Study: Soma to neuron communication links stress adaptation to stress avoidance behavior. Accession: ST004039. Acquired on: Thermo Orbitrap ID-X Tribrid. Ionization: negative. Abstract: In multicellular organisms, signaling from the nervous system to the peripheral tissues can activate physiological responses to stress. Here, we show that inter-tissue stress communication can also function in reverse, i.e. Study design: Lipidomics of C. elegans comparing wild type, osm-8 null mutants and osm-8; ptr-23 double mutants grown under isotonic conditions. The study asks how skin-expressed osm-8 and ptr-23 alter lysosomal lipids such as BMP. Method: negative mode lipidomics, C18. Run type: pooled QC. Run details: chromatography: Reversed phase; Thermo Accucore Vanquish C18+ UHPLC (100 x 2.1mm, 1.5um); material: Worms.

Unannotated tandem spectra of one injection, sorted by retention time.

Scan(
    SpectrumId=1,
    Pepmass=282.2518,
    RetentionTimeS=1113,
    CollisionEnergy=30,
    data=[(282.2516, 100), (201.0266, 8), (183.8636, 6), (118.1328, 7), (81.9707, 7), (55.0688, 8), (54.9400, 7)]
)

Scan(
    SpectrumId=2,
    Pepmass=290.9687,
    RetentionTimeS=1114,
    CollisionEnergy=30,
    data=[(166.7906, 11), (142.0159, 10), (61.9883, 100), (59.0140, 22)]
)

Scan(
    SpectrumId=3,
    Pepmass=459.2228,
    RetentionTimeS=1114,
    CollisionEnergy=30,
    data=[(459.2272, 71), (382.0850, 44), (320.3696, 40), (92.9509, 38), (74.0384, 47), (59.0139, 100)]
)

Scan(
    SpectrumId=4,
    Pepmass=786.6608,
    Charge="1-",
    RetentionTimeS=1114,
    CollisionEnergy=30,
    data=[(665.6337, 11), (664.6254, 76), (646.6098, 3), (616.5965, 3), (527.2466, 3), (422.4009, 6), (267.2368, 3), (254.2495, 4), (241.1375, 3), (204.8335, 3), (121.0293, 100)]
)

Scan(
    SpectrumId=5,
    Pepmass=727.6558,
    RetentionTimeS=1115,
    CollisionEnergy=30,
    data=[(668.6464, 6), (667.6384, 100), (667.4896, 3), (666.6340, 16), (665.6290, 4), (649.6245, 3), (635.6105, 2), (437.4207, 7), (436.4181, 4), (425.4200, 6), (424.4143, 8), (423.4071, 2), (281.2493, 6), (253.2192, 5)]
)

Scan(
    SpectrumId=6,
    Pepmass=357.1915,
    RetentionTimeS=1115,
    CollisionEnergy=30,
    data=[(357.1893, 51), (214.2738, 31), (143.0716, 44), (142.0569, 33), (87.0086, 57), (59.0139, 100)]
)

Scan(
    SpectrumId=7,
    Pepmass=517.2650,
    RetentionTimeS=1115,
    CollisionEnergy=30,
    data=[(508.2431, 100), (416.0124, 89), (184.9836, 90), (113.0608, 100), (110.9036, 91), (69.9086, 81), (62.0142, 79), (59.0139, 100)]
)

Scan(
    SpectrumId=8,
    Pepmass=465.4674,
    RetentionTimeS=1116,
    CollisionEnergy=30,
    data=[(465.4680, 61), (406.2914, 7), (405.2887, 33), (321.0559, 9), (292.0450, 7), (291.2044, 7), (171.1651, 7), (61.9882, 13), (59.0139, 100)]
)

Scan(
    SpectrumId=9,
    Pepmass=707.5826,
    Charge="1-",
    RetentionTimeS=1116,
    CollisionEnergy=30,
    data=[(664.6277, 100), (315.1667, 40), (158.9757, 67), (130.9863, 38), (100.9345, 65)]
)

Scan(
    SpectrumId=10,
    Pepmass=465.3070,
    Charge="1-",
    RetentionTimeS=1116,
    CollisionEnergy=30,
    data=[(405.2881, 41), (61.9886, 11), (59.0138, 100), (53.0312, 10)]
)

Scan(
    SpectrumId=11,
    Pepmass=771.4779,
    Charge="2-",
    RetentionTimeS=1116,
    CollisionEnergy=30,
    data=[(1211.4659, 3), (805.3951, 2), (440.2251, 4), (439.2263, 14), (361.6534, 2), (304.2364, 18), (303.2328, 100), (295.2650, 3), (222.8911, 2), (152.9955, 14)]
)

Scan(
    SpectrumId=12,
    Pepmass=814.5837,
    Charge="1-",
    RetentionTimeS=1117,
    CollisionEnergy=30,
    data=[(414.2112, 3), (367.3589, 3), (353.3419, 34), (339.3289, 6), (309.2794, 15), (295.2646, 28), (282.2539, 6), (281.2486, 100), (267.2337, 9), (230.7482, 3), (196.0372, 4), (148.9525, 11), (140.0124, 6), (94.8993, 4)]
)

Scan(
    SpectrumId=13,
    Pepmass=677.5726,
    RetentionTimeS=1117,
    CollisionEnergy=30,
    data=[(271.0000, 77), (187.5943, 82), (174.2311, 86), (171.7455, 88), (161.9120, 96), (158.9767, 100), (114.6400, 81), (89.3902, 72), (73.2880, 82)]
)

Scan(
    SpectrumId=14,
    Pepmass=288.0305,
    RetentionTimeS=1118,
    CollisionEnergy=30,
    data=[(228.9818, 4), (227.9727, 15), (203.9729, 12), (185.9635, 5), (59.0138, 100)]
)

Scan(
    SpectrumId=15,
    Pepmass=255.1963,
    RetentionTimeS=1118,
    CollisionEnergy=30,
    data=[(255.1977, 100), (173.0452, 11)]
)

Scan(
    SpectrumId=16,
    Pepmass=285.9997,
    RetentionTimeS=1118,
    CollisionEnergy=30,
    data=[(180.1033, 20), (59.0138, 100)]
)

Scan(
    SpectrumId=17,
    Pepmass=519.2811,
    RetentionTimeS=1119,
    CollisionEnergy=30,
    data=[(436.8790, 50), (149.9127, 49), (69.9410, 44), (59.0139, 100)]
)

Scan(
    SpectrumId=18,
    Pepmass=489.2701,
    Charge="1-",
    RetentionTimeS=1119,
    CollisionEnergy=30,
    data=[(227.1155, 38), (173.3141, 33), (87.0085, 65), (76.2044, 37), (59.1035, 34), (59.0138, 100)]
)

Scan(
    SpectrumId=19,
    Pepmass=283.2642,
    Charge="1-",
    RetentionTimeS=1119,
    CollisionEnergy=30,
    data=[(283.2642, 100), (201.0249, 1)]
)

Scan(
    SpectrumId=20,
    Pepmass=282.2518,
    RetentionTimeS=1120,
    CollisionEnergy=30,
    data=[(282.2514, 100), (195.2014, 7), (105.0913, 7), (51.8959, 6)]
)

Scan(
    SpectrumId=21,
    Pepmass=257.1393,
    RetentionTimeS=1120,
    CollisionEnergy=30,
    data=[(257.1410, 100), (153.0928, 59), (113.0598, 26), (87.0087, 42)]
)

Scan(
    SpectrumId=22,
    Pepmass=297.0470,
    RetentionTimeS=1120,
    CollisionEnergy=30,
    data=[(297.0481, 100), (215.0934, 67), (149.1216, 40), (97.0661, 42), (59.0139, 45)]
)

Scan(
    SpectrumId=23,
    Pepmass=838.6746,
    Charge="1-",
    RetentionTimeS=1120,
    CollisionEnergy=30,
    data=[(761.0248, 21), (668.7307, 22), (506.3443, 24), (324.7924, 22), (190.8866, 25), (173.0461, 25), (141.0172, 100)]
)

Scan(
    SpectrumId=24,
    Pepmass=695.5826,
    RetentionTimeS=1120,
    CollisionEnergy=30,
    data=[(667.0118, 12), (635.6216, 100), (634.6140, 12), (466.4240, 19), (460.4679, 12), (454.4228, 26), (411.3835, 48), (410.4016, 13), (393.3961, 21), (392.3874, 19), (365.3804, 17), (283.2643, 18), (253.2169, 15), (100.9336, 16)]
)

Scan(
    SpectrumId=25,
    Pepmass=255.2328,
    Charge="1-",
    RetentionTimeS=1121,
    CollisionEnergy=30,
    data=[(255.2327, 100), (239.7915, 1), (173.0448, 1)]
)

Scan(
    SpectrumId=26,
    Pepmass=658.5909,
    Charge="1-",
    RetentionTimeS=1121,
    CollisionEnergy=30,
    data=[(598.3357, 99), (453.7961, 100), (187.8822, 95), (105.2617, 91), (82.6302, 81)]
)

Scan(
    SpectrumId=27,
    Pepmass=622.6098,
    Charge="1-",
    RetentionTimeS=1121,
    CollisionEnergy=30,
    data=[(622.6143, 100), (590.5927, 18), (574.5944, 14), (394.3694, 8), (392.3883, 5), (379.3781, 3), (378.3740, 51), (353.3433, 8), (352.3576, 4), (335.3313, 11), (325.2578, 2), (286.2760, 4), (225.2225, 9), (88.0771, 3)]
)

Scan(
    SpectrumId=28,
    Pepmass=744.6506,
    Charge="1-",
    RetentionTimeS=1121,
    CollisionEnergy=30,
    data=[(295.2656, 10), (281.2508, 26), (121.0294, 100), (99.3911, 10), (90.6469, 10)]
)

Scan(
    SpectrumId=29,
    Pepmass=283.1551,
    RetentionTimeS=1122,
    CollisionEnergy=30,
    data=[(283.2642, 100), (283.1969, 1), (283.1570, 1)]
)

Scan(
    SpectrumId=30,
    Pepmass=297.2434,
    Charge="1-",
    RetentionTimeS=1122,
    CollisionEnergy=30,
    data=[(297.2443, 100), (121.0300, 10)]
)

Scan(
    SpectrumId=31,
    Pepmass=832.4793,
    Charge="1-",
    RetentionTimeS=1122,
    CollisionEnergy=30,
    data=[(607.4919, 88), (490.5151, 100), (359.6590, 92), (166.0254, 88)]
)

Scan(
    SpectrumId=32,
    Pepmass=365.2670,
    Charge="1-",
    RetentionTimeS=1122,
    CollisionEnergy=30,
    data=[(365.2673, 25), (283.2649, 100), (174.1940, 9), (111.0447, 9), (83.8705, 14)]
)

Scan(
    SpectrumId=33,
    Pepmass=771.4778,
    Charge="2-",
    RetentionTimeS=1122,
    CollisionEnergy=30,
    data=[(1020.9341, 6), (618.0506, 6), (564.3468, 7), (439.2270, 17), (305.2498, 16), (304.2366, 16), (303.2755, 8), (303.2332, 100), (301.2171, 10), (190.5082, 6), (152.9961, 14)]
)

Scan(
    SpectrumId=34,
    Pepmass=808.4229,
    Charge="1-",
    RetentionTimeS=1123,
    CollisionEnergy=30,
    data=[(229.0482, 6), (173.0466, 19), (173.0296, 7), (143.0353, 9), (142.0203, 9), (141.0168, 100)]
)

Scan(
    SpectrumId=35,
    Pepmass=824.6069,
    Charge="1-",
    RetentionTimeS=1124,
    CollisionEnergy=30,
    data=[(159.9767, 3), (159.0663, 6), (158.9753, 69), (115.9212, 2), (101.9339, 3), (100.9334, 100), (97.0660, 4)]
)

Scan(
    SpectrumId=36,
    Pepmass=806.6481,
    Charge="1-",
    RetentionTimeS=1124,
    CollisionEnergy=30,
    data=[(664.6242, 3), (141.0168, 100)]
)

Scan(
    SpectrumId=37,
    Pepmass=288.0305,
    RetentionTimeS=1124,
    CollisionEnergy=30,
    data=[(228.9809, 5), (227.9724, 15), (203.9728, 13), (185.9632, 4), (59.0138, 100)]
)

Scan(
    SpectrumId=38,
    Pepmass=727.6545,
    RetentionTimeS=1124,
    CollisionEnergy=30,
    data=[(668.6378, 6), (667.6394, 100), (666.6313, 17), (665.6227, 7), (649.6321, 4), (631.6226, 5), (437.4204, 9), (436.4144, 6), (425.4189, 11), (424.4155, 8), (382.3789, 4), (381.3788, 5), (254.2214, 5), (253.2168, 6)]
)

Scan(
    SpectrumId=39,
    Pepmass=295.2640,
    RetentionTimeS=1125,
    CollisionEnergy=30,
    data=[(295.2645, 100), (295.2281, 23)]
)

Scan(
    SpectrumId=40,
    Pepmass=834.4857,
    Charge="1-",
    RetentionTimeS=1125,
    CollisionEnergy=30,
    data=[(541.2960, 92), (185.7910, 89), (146.0925, 100), (125.0605, 98)]
)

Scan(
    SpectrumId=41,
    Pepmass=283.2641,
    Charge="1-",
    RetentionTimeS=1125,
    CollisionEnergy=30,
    data=[(283.2643, 100), (201.0258, 1)]
)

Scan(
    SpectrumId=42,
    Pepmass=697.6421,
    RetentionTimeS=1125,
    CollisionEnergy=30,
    data=[(637.6249, 100), (636.6251, 26), (635.6196, 19), (455.4285, 22), (439.3990, 28), (438.3981, 18), (427.4003, 30), (426.3955, 24), (412.3873, 25), (411.3904, 22), (394.3933, 18), (393.3933, 17), (384.3559, 45), (383.3553, 35)]
)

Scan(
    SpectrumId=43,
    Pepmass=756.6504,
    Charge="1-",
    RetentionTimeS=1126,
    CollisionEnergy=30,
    data=[(697.6553, 16), (696.6509, 100), (678.6359, 2), (466.4259, 3), (454.4257, 3), (438.3936, 5), (426.3948, 6), (411.3852, 5), (383.3526, 9), (337.3488, 3), (281.2488, 2), (121.0293, 52)]
)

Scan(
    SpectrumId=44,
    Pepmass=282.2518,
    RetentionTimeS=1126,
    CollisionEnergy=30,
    data=[(282.2524, 100), (79.6083, 7), (71.2382, 6)]
)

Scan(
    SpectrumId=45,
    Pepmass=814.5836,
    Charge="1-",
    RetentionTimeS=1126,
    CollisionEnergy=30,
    data=[(536.3720, 5), (367.3596, 6), (339.3742, 3), (339.3268, 35), (297.0832, 2), (296.2691, 4), (295.3070, 4), (295.2640, 100), (267.2326, 19), (148.9524, 27), (140.0122, 5)]
)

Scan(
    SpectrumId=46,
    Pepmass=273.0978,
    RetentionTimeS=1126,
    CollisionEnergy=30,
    data=[(273.0996, 60), (213.0777, 85), (85.0267, 27), (67.0562, 28), (59.0139, 100)]
)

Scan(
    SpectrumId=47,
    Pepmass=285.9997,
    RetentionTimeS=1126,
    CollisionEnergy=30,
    data=[(264.1442, 19), (150.0994, 19), (117.1049, 17), (59.0139, 100)]
)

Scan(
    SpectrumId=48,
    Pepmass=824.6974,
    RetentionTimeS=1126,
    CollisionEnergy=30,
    data=[(159.9768, 3), (159.0665, 5), (158.9754, 69), (101.9342, 4), (100.9335, 100), (97.0661, 3)]
)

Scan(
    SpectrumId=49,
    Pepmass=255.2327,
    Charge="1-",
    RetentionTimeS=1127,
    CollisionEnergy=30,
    data=[(255.3038, 1), (255.2588, 2), (255.2326, 100), (255.1982, 7), (255.1617, 1), (255.1234, 1)]
)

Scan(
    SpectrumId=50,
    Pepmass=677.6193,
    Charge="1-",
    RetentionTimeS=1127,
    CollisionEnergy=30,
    data=[(195.0989, 82), (115.0081, 81), (95.0487, 100), (73.0887, 94)]
)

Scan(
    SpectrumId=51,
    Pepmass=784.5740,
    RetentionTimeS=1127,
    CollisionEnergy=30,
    data=[(381.1320, 32), (169.9652, 30), (148.9528, 100), (119.0360, 31), (87.0089, 81)]
)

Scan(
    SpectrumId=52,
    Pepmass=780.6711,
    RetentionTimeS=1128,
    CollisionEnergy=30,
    data=[(748.0091, 35), (209.8321, 32), (145.0507, 64), (113.9892, 29), (112.9857, 79), (87.0090, 72), (83.0253, 100)]
)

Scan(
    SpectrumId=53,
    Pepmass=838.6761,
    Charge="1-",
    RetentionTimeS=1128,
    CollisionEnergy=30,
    data=[(697.6572, 5), (696.6530, 16), (304.7077, 3), (293.9841, 3), (244.7294, 3), (173.0456, 15), (141.0167, 100)]
)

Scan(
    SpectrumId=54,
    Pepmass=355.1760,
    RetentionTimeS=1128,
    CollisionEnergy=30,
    data=[(311.2599, 87), (235.2272, 88), (142.9406, 82), (90.0389, 94), (73.9760, 86), (59.0141, 84), (57.0346, 100)]
)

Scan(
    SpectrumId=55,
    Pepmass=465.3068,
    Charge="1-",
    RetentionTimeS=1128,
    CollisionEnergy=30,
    data=[(405.2882, 40), (333.7211, 8), (203.0099, 8), (171.0120, 8), (169.9480, 11), (72.9169, 11), (66.9515, 8), (61.9882, 14), (59.0138, 100)]
)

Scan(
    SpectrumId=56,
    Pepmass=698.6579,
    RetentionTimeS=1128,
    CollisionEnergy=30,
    data=[(698.6584, 100), (680.6404, 3), (662.6318, 3), (468.4364, 5), (467.4318, 4), (456.4333, 4), (455.4326, 4), (454.4261, 3), (428.4011, 4), (413.3921, 5), (412.3895, 7), (411.3920, 4), (385.3612, 3), (384.3598, 5)]
)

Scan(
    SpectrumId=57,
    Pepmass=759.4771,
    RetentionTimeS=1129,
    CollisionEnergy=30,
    data=[(699.6644, 32), (698.6584, 97), (697.6526, 12), (696.6544, 5), (439.2242, 8), (413.3913, 5), (412.3890, 7), (305.2472, 28), (304.2368, 13), (303.2755, 6), (303.2329, 100), (279.2325, 31), (277.2163, 25), (152.9955, 22)]
)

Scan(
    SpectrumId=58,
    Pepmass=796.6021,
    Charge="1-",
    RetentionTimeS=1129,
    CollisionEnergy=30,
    data=[(787.6524, 100), (100.9335, 78)]
)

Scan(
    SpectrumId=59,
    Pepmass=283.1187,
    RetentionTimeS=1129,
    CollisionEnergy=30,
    data=[(201.0251, 100)]
)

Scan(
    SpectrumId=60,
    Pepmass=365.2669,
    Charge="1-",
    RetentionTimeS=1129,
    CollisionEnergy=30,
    data=[(365.2678, 20), (283.2646, 100), (271.0400, 9), (100.8978, 9), (59.0140, 20)]
)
